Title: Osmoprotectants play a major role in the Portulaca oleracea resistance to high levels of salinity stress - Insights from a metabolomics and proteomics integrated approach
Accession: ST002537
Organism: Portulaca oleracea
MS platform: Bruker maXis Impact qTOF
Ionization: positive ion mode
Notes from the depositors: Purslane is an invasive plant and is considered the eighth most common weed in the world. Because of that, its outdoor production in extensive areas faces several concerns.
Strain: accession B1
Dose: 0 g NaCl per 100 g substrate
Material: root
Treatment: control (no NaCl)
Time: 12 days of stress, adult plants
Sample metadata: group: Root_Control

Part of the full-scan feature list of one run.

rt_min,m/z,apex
9.36,372.3,1.1e3
9.36,509.8,1.0e3
9.37,778.2,1.4e3
9.37,362.9,1.2e3
9.38,301.1,1.5e3
9.38,874.9,1.1e3
9.39,307.2,2.0e3
9.39,700.8,1.2e3
9.40,816.6,1.0e3
9.41,797.6,1.2e3
9.42,868.1,1.4e3
9.42,430.9,1.1e3
9.42,587.4,1.5e3
9.42,296.0,1.0e3
9.42,809.6,9.3e2
9.43,301.1,1.5e3
9.43,751.5,9.8e2
9.43,832.2,8.1e2
9.44,810.1,1.0e3
9.44,299.2,8.4e2
9.45,839.1,9.0e2
9.46,816.9,1.4e3
9.46,442.4,1.3e3
9.46,339.3,1.3e3
9.46,720.2,1.1e3
9.46,926.2,8.5e2
9.48,362.9,1.3e3
9.48,425.4,9.0e2
9.49,301.1,1.4e3
9.49,442.5,1.4e3
9.49,867.6,1.0e3
9.49,722.5,9.8e2
9.50,324.2,1.3e3
9.50,523.9,1.1e3
9.50,486.3,1.1e3
9.50,430.9,1.0e3
9.51,362.9,1.2e3
9.52,388.3,1.0e3
9.52,308.2,9.4e2
9.52,954.7,8.5e2
9.52,360.3,8.3e2
9.52,780.6,1.1e3
9.52,720.5,8.2e2
9.54,797.9,1.0e3
9.54,1013.2,8.3e2
9.55,285.0,2.1e3
9.55,762.6,8.5e2
9.56,425.4,1.1e3
9.56,1071.3,9.4e2
9.56,797.2,8.3e2
9.57,856.0,9.2e2
9.57,443.5,9.2e2
9.57,372.3,1.0e3
9.58,447.4,2.1e3
9.58,344.2,1.0e3
9.59,442.5,2.1e3
9.59,470.3,1.0e3
9.59,430.9,8.5e2
9.60,471.8,1.7e3
9.60,365.4,1.4e3
9.60,425.4,1.2e3
9.61,681.5,1.0e3
9.61,926.2,8.2e2
9.62,549.4,9.8e2
9.62,839.1,9.6e2
9.63,368.9,8.6e2
9.63,354.3,8.3e2
9.63,468.4,8.2e2
9.64,323.1,2.2e3
9.64,461.4,1.2e3
9.64,324.2,9.0e2
9.64,297.9,9.0e2
9.65,855.6,1.1e3
9.66,301.1,1.7e3
9.67,758.2,9.5e2
9.67,897.1,9.0e2
9.68,473.8,9.5e2
9.68,817.3,8.5e2
9.69,307.2,2.3e3
9.69,327.2,1.3e3
9.69,778.2,9.9e2
9.69,372.3,9.5e2
9.71,491.5,1.2e3
9.71,482.4,1.1e3
9.72,693.5,8.8e2
9.72,377.3,8.8e2
9.72,495.8,8.5e2
9.73,451.5,1.3e3
9.73,868.1,1.0e3
9.73,297.2,9.4e2
9.74,739.2,8.2e2
9.75,362.9,1.2e3
9.75,894.3,9.0e2
9.75,836.3,9.0e2
9.75,397.3,8.5e2
9.76,327.2,1.4e3
9.76,433.3,8.7e2
9.77,925.7,1.1e3
9.77,367.1,9.4e2
9.77,836.6,9.0e2
